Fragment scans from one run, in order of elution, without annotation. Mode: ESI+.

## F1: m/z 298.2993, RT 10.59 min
144.140 40
159.966 37
184.891 100
227.952 30
233.901 30
256.255 40

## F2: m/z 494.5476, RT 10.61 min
158.960 23
226.951 100
240.149 14
242.286 30
264.191 15
301.187 18
362.923 20
363.786 18
381.291 23
382.303 28
460.272 14
471.792 33
492.383 18
492.547 26

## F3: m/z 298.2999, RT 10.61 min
184.887 100
185.888 39
252.879 37

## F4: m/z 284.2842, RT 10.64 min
150.127 82
154.166 79
196.889 88
210.939 95
215.885 75
216.139 79
216.923 91
217.036 86
220.876 100
244.144 74
259.050 84
261.889 84
268.335 95
269.095 96

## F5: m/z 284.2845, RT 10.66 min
111.115 89
152.898 61
214.218 49
220.870 72
231.024 52
232.864 64
240.232 53
247.762 51
251.163 52
260.002 61
261.899 59
266.285 48
268.294 100
282.182 51

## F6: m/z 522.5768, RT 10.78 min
111.101 31
184.887 100
197.995 29
227.952 31
252.874 29
268.310 29
270.315 43
281.306 29
393.136 33
418.282 44
464.519 29
501.390 32
520.369 33
520.584 90

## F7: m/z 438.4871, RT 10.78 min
186.236 100
271.964 87
286.309 78
293.827 100
332.823 78
371.162 93
373.175 91
374.803 91
379.317 89
406.216 98

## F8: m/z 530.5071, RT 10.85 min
158.965 15
162.942 11
226.951 100
227.956 11
259.923 11
294.941 12
352.360 16
362.934 28
393.203 11
398.360 49
430.913 13
456.842 12
494.240 15
528.544 16

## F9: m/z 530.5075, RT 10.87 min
90.983 10
142.069 11
158.964 11
226.951 100
242.937 15
268.966 9
362.923 21
398.365 29
430.918 13
482.786 9
486.431 9
527.273 9
527.422 10
528.553 18

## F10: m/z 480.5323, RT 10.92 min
142.973 10
219.168 11
242.284 10
256.269 14
343.135 12
358.686 12
427.200 11
430.770 14
441.299 100
442.989 12
445.812 15
456.836 12
477.257 12
478.302 12

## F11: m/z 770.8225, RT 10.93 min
158.964 27
226.953 100
227.955 15
294.941 16
362.929 18
430.915 36
498.904 45
500.915 11
566.892 16
573.370 10
634.890 27
707.642 13
751.568 10
760.846 11

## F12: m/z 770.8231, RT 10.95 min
158.965 20
226.952 100
227.956 7
294.948 13
362.928 26
430.914 33
431.913 7
441.302 10
498.904 45
502.329 7
566.892 27
634.872 18
701.406 8
702.867 9

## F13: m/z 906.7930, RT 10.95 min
158.962 6
226.952 100
292.976 8
329.254 7
362.928 18
364.944 7
430.916 16
566.878 10
587.912 8
634.809 7
634.874 14
702.870 13
703.886 8
770.904 8

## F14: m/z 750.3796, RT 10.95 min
226.952 21
245.139 8
362.940 8
415.687 8
430.921 10
518.861 8
693.342 9
709.380 100
710.387 42
711.382 35
712.384 25
713.385 19
747.709 9
747.858 8

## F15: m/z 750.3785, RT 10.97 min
111.124 8
226.949 12
252.871 8
294.943 11
362.928 9
430.917 11
447.918 7
693.346 8
695.366 9
709.379 100
710.382 47
711.380 59
712.376 31
746.844 9

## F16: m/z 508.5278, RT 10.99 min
135.009 15
226.950 31
256.263 33
263.122 14
284.292 33
294.780 17
306.928 15
371.162 13
441.299 100
442.321 23
442.882 14
469.310 17
504.832 16
506.564 30

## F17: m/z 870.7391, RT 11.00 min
158.966 25
185.899 12
200.952 15
226.951 100
329.242 16
362.930 32
402.249 11
430.910 28
498.901 17
566.883 11
567.900 15
631.890 11
675.620 13
702.869 20

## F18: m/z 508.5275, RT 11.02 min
203.034 25
226.954 25
256.264 100
270.319 44
284.290 34
319.155 26
340.365 25
441.296 69
447.015 26
470.347 26
481.855 26
506.528 42
506.562 32
506.610 25

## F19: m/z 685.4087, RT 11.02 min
158.956 21
213.143 19
226.057 19
226.954 100
230.928 20
242.918 22
250.257 21
264.280 27
282.269 26
283.293 19
287.898 25
362.958 21
416.278 24
609.932 22

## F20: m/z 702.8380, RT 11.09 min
158.964 23
226.893 7
226.951 100
349.281 6
362.923 23
407.211 7
430.912 62
431.921 11
498.905 24
499.903 9
499.939 6
500.918 10
566.888 24
699.486 6

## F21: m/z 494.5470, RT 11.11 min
111.115 9
127.145 11
158.963 21
226.950 100
242.284 31
271.320 13
294.938 14
345.342 10
362.927 31
381.291 15
382.330 9
456.114 10
471.797 10
492.544 37

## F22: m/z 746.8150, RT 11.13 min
156.109 9
158.965 9
226.952 25
252.877 9
278.943 9
284.855 9
362.925 26
437.178 9
450.837 11
616.316 9
709.376 100
710.378 60
711.365 10
712.386 9

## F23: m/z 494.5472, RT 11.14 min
102.092 18
121.099 19
158.963 48
169.089 20
226.950 100
256.261 23
270.317 18
357.137 24
362.926 35
489.800 22
490.106 20
491.729 18
492.382 17
492.552 71

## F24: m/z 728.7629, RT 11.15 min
226.954 23
252.964 9
320.871 11
375.353 15
388.865 9
524.818 11
592.366 11
592.819 13
593.335 9
623.014 9
685.429 100
685.636 9
685.785 11
686.434 58

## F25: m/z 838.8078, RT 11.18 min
158.964 13
226.952 100
242.939 12
362.924 21
420.885 9
430.916 26
498.911 7
499.914 9
566.888 34
634.878 18
702.867 32
703.870 11
770.850 14
828.807 8

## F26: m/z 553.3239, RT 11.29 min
254.282 4
281.260 5
323.121 4
395.450 4
441.218 15
442.223 6
492.554 4
497.282 100
497.490 5
498.282 33
499.286 7
515.295 4
550.629 8
551.633 8

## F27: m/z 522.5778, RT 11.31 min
136.921 28
184.885 27
184.975 26
252.881 50
268.293 28
270.318 100
271.322 28
320.873 43
378.372 27
385.213 31
386.869 30
387.263 25
388.853 33
520.585 94

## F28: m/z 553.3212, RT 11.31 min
226.955 5
256.271 4
417.233 5
441.211 13
442.216 4
497.280 100
498.284 40
498.355 5
499.282 16
537.914 4
538.297 5
539.313 5
550.621 8
551.360 7

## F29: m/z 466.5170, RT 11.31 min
158.962 48
159.986 35
160.964 32
184.888 35
226.955 69
242.279 30
326.866 28
351.936 29
352.346 35
353.264 30
422.423 43
450.429 28
463.502 32
464.515 100

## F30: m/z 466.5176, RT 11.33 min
214.258 36
226.951 73
230.946 35
238.139 35
296.319 39
300.142 37
310.309 36
311.186 47
362.930 36
430.916 38
449.230 50
461.521 51
463.469 41
464.518 100

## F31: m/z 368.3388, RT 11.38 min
130.087 3
184.886 3
252.881 4
282.317 100
283.322 23
298.314 4
301.177 7
308.331 7
309.335 6
312.325 3
326.342 54
327.347 15
328.347 5
366.389 3

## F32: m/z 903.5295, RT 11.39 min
90.883 10
158.966 18
226.953 100
362.924 41
430.914 14
498.904 36
566.897 23
573.858 11
575.268 16
634.877 17
661.309 10
702.866 15
770.847 27
838.839 10

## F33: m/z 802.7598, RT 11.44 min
158.964 19
226.951 100
227.946 10
263.122 9
329.242 9
362.932 12
388.851 11
430.920 35
498.900 25
561.582 9
634.034 10
799.146 10
799.701 10
800.131 9

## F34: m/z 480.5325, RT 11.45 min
149.066 41
228.271 46
257.283 47
282.321 45
369.198 39
381.293 43
385.314 39
441.250 50
441.298 100
446.079 44
446.285 38
472.986 47
477.269 45
478.531 44

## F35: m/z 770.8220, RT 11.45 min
158.965 34
159.000 8
226.952 100
362.925 20
362.964 7
430.913 33
435.212 8
493.041 8
498.892 42
499.904 11
566.883 25
634.868 9
702.857 9
716.729 8

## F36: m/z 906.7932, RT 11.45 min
223.211 8
226.951 100
362.923 27
430.912 22
494.567 10
498.899 19
566.884 19
634.878 24
662.302 10
702.855 22
750.796 9
770.837 15
805.346 8
838.836 9

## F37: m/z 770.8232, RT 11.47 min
158.962 17
181.017 7
226.951 100
294.945 12
362.925 23
406.910 11
430.916 36
431.912 12
498.901 51
499.900 14
566.890 34
634.870 16
634.940 8
702.854 12

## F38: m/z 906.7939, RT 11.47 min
158.963 22
226.952 100
329.162 11
361.911 12
362.928 12
388.847 12
430.918 42
498.900 19
566.892 22
598.843 11
634.862 35
702.859 15
770.838 28
838.831 16

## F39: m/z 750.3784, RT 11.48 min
195.059 8
226.951 33
320.867 7
431.911 9
447.898 12
693.351 14
702.858 8
709.377 100
710.386 57
711.377 75
712.379 19
746.847 21
747.724 8
747.850 17

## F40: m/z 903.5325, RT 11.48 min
158.963 10
226.953 100
294.939 17
333.197 10
362.921 28
430.913 9
476.278 9
498.894 11
566.888 15
634.882 23
661.292 11
662.300 9
702.864 16
770.850 10

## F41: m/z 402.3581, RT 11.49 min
117.053 13
132.080 17
133.068 14
133.085 15
150.091 100
151.089 12
186.935 12
189.096 19
200.958 12
211.884 12
252.874 17
259.045 13
266.884 16
399.329 12

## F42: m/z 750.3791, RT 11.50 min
226.953 28
631.426 13
686.435 12
686.649 9
693.358 10
709.015 9
709.379 94
710.382 81
711.378 100
712.382 29
713.389 14
746.851 19
747.834 10
748.563 12

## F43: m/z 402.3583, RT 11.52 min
105.076 15
123.079 16
132.082 36
150.089 100
151.095 23
178.993 16
226.956 15
236.141 14
304.263 16
365.031 36
378.253 18
387.478 15
399.216 26
400.188 15

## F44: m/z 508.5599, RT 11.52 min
228.232 43
240.271 39
256.265 57
270.984 34
309.027 32
334.820 39
397.799 32
413.303 33
465.533 38
469.328 35
471.111 68
471.807 30
505.396 33
506.533 100

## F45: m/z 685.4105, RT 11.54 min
158.964 58
226.951 100
265.955 21
294.946 27
362.928 34
383.325 22
498.904 25
531.117 22
600.783 21
615.592 25
620.528 21
634.888 30
650.894 22
683.793 27

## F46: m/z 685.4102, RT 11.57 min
86.930 68
107.963 68
158.964 68
226.953 76
227.961 73
262.913 65
263.126 77
302.997 70
357.288 73
392.013 73
648.581 71
652.906 68
683.442 98
683.614 100

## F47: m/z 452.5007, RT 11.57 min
158.960 47
173.112 46
184.894 53
214.257 42
226.949 81
235.124 42
242.295 53
248.876 45
362.919 42
370.821 29
381.298 36
384.881 48
409.971 45
449.365 100

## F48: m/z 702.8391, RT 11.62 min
143.106 10
158.964 58
226.950 100
227.972 17
252.912 9
294.945 12
295.947 10
362.926 39
430.914 79
431.917 21
498.907 27
566.888 27
567.899 9
634.884 18

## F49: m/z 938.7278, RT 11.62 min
158.965 22
226.952 100
312.308 11
362.930 25
420.925 12
430.911 19
480.318 11
566.895 14
634.874 33
702.866 15
725.556 9
738.637 11
770.845 12
802.340 9

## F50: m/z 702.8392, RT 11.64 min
158.965 25
226.952 100
294.943 14
320.884 8
362.925 22
374.256 7
430.915 50
431.919 13
432.924 7
439.279 7
498.899 23
566.888 34
698.991 12
699.633 7

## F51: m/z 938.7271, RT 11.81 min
158.965 11
226.952 100
227.965 15
362.925 18
397.134 10
430.913 19
498.948 9
532.381 8
566.898 12
634.870 12
702.866 27
703.867 13
770.858 22
804.886 9

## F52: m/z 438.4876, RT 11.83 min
109.103 33
165.012 35
213.207 28
214.252 36
238.949 37
242.292 29
274.182 33
301.171 40
302.198 35
309.108 34
371.183 31
402.726 37
435.345 100
436.342 68

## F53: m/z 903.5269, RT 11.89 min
158.962 9
226.951 100
228.956 9
294.946 8
362.929 40
402.837 8
430.910 10
460.220 8
498.905 8
566.887 18
634.873 21
702.863 14
770.843 12
838.839 10

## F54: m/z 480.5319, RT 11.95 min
143.072 47
228.268 46
242.291 48
243.946 44
271.315 51
314.072 46
319.339 43
413.254 45
416.213 43
441.306 100
444.765 44
465.202 42
478.497 43
478.529 79

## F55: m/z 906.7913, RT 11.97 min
158.964 27
226.952 100
294.934 19
362.923 41
430.911 26
494.571 16
498.898 28
499.900 10
566.887 20
634.875 39
702.868 34
770.851 36
838.837 14
903.551 13

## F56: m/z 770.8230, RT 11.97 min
84.002 7
156.991 8
158.964 24
226.952 100
362.925 53
430.914 65
498.903 66
566.889 28
567.477 7
567.888 10
634.868 17
702.851 15
702.886 11
710.650 7

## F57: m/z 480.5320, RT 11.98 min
107.966 58
120.985 58
158.967 52
163.117 59
180.187 61
204.147 68
228.228 55
239.150 54
241.109 64
257.307 54
326.351 52
397.361 58
441.285 100
471.052 52

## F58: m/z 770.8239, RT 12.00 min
158.963 29
226.951 100
228.956 7
362.924 49
364.936 6
430.913 55
473.061 6
473.088 7
498.901 48
499.908 7
500.915 8
566.885 43
634.878 32
702.862 17

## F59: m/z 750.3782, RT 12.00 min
226.952 10
362.927 3
401.195 4
494.565 3
653.313 4
693.346 4
694.342 6
709.379 100
710.381 39
711.377 42
712.382 24
713.385 9
746.838 5
747.861 5

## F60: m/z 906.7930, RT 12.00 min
226.950 100
294.941 21
362.926 58
363.927 15
430.912 52
467.556 13
498.905 19
566.896 18
634.874 37
662.306 13
702.857 33
770.845 29
838.828 16
904.055 13

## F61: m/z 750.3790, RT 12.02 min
226.950 4
362.926 3
430.909 2
693.355 3
694.354 2
695.348 3
709.385 100
710.386 55
710.496 2
711.384 55
712.384 23
713.385 5
746.846 3
747.843 2

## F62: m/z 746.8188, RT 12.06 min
226.954 1
401.173 1
609.052 1
653.315 1
693.348 4
694.345 2
695.353 1
708.824 1
709.381 100
710.382 31
711.380 12

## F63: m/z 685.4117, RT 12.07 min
176.950 28
200.951 30
226.949 100
251.162 36
254.292 34
356.233 36
358.226 30
362.011 27
430.907 48
491.908 32
533.832 34
565.959 31
590.234 28
683.637 27

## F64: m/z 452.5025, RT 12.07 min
226.957 33
242.285 46
243.938 32
261.020 32
315.129 36
366.333 35
381.306 100
382.303 30
424.896 46
432.238 46
449.439 37
450.237 34
450.747 31

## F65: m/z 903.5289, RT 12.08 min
158.961 23
226.949 100
294.937 15
362.929 24
430.909 23
498.901 13
538.307 11
539.257 10
566.890 13
625.258 12
634.867 26
702.861 17
770.845 12
771.840 11

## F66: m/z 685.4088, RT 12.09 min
158.969 86
226.954 100
227.951 82
267.121 61
317.186 46
322.876 59
325.165 59
378.905 49
383.144 52
398.310 62
449.001 52
483.983 49
498.888 52
682.553 75

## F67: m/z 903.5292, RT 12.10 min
158.966 16
226.950 100
294.941 17
362.925 25
430.912 36
494.562 15
498.896 14
538.252 36
565.237 11
566.243 10
625.261 11
634.866 14
702.862 21
838.834 12

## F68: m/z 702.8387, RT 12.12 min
158.964 49
226.951 88
289.095 12
294.937 13
345.158 28
346.160 26
361.136 17
362.139 10
362.923 34
401.223 15
430.911 100
494.573 9
498.903 26
566.887 12

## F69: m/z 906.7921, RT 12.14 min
226.950 100
294.940 14
362.924 17
430.908 24
537.249 30
538.255 24
565.243 17
625.257 23
634.876 39
702.858 29
770.846 24
885.545 16
903.554 48
904.558 33

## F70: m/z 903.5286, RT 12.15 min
158.962 24
226.950 100
362.924 22
430.913 17
538.249 47
565.238 41
566.882 24
607.247 19
625.262 29
626.265 20
627.270 20
634.870 23
702.860 21
770.845 22

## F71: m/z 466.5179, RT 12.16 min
158.968 62
214.254 28
216.928 39
226.910 52
226.950 85
242.280 100
243.287 39
350.361 32
362.929 73
397.298 36
403.432 30
464.508 62
464.546 44
464.965 32

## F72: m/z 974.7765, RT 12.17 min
158.964 18
226.951 100
227.039 8
227.960 11
294.944 12
362.926 50
430.912 35
494.576 8
498.897 9
566.886 17
634.882 12
702.857 35
770.850 22
838.824 19

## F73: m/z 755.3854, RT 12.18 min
226.948 2
523.220 1
655.321 2
656.321 2
694.354 3
695.345 6
696.347 4
709.378 4
710.382 34
711.380 100
712.383 66
713.386 13
714.388 4
752.403 3

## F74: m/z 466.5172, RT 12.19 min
127.148 40
208.108 49
226.952 49
227.955 35
242.283 95
243.287 100
243.942 34
252.870 36
270.319 61
335.133 33
362.923 33
418.905 35
433.201 42
464.519 53

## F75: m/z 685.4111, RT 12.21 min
226.949 100

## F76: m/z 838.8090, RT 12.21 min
158.963 14
175.123 16
226.951 100
227.947 10
362.926 19
430.914 38
498.892 12
566.888 39
567.887 13
634.874 16
702.864 68
703.851 8
770.837 8
801.303 9

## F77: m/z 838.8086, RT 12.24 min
158.961 24
179.114 7
226.950 100
228.957 8
362.926 12
430.908 15
498.901 14
500.910 6
566.884 25
567.881 8
634.868 15
685.430 7
702.859 24
703.866 8

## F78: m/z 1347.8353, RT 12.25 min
226.953 9
281.127 2
294.940 3
430.913 3
470.235 2
498.897 3
634.863 5
684.941 3
685.431 100
686.433 42
687.443 8
687.677 2
708.914 3
1247.264 2

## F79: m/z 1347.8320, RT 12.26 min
226.949 4
430.903 3
498.893 2
634.879 2
683.900 2
685.435 100
685.533 4
686.286 2
686.435 34
687.440 14
688.446 2
1110.777 2
1178.853 2
1301.054 2

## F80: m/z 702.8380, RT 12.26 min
158.963 42
226.951 100
289.095 17
294.940 17
305.077 22
345.163 36
348.082 18
361.137 17
362.927 19
401.224 17
430.911 78
495.259 12
498.899 15
566.885 23

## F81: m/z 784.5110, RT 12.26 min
118.121 8
122.096 100
123.093 30
124.086 18
200.982 6
226.947 17
439.198 7
495.269 6
651.100 6
664.450 8
685.429 37
686.443 23
686.500 6
687.421 10

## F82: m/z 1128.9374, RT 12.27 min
226.952 17
446.882 8
462.846 6
463.232 6
466.533 100
467.535 42
468.528 17
469.339 7
498.898 7
566.890 7
685.437 21
686.431 7
754.436 6
1059.293 6

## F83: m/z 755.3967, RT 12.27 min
226.953 4
685.432 49
686.434 22
687.442 7
694.349 4
695.353 6
696.350 6
709.377 4
710.382 40
711.380 100
712.381 58
713.382 17
752.407 3
753.410 5

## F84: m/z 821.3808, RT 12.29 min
159.116 9
160.102 7
162.129 12
163.085 12
163.124 14
226.953 12
326.920 7
336.950 7
441.309 7
685.437 100
686.440 98
687.439 16
708.818 7
753.404 7

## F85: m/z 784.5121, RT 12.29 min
107.072 12
118.087 16
118.121 16
122.097 100
123.091 29
124.087 37
158.965 15
226.952 29
515.889 14
647.564 12
651.869 11
663.450 13
685.436 72
686.438 28

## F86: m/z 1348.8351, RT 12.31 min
226.951 5
415.955 2
430.909 3
437.144 2
498.903 5
593.815 2
664.458 2
685.432 100
686.435 77
687.440 19
688.447 4
726.468 5
759.320 3
1295.144 3

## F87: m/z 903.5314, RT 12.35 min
226.952 47
430.910 22
503.246 21
521.256 20
537.248 56
538.257 83
565.241 67
566.246 34
607.251 32
608.255 18
625.263 100
626.269 53
634.875 23
770.845 20

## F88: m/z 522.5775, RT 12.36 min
144.987 36
184.885 44
245.951 37
253.205 36
268.306 38
270.315 90
286.328 38
455.511 39
478.316 41
481.098 39
520.464 60
520.559 100
520.576 49
520.587 100

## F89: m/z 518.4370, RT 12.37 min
133.061 15
157.101 16
158.967 16
176.945 16
226.948 28
227.958 14
243.942 15
270.317 15
362.929 16
381.289 36
382.658 15
428.083 17
515.350 22
516.511 100

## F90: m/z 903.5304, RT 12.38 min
226.951 29
362.928 21
503.239 31
521.253 22
537.247 38
538.255 78
539.256 34
565.242 60
566.247 30
581.274 28
625.264 100
626.266 41
634.871 21
885.547 21

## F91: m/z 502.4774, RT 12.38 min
158.962 53
159.970 32
226.950 100
227.951 43
228.957 60
235.126 36
362.915 35
363.942 33
366.933 33
455.327 33
461.199 36
498.904 35
499.335 30
500.518 77

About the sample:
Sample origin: Cyanobacteria
MS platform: maXis
Preparation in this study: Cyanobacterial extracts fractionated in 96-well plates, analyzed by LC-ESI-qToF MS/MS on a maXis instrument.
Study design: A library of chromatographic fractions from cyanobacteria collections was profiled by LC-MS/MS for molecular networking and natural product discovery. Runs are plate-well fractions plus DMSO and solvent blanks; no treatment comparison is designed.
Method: LC-ESI-qToF MS/MS, maXis
Study: Cyanobacteria
MassIVE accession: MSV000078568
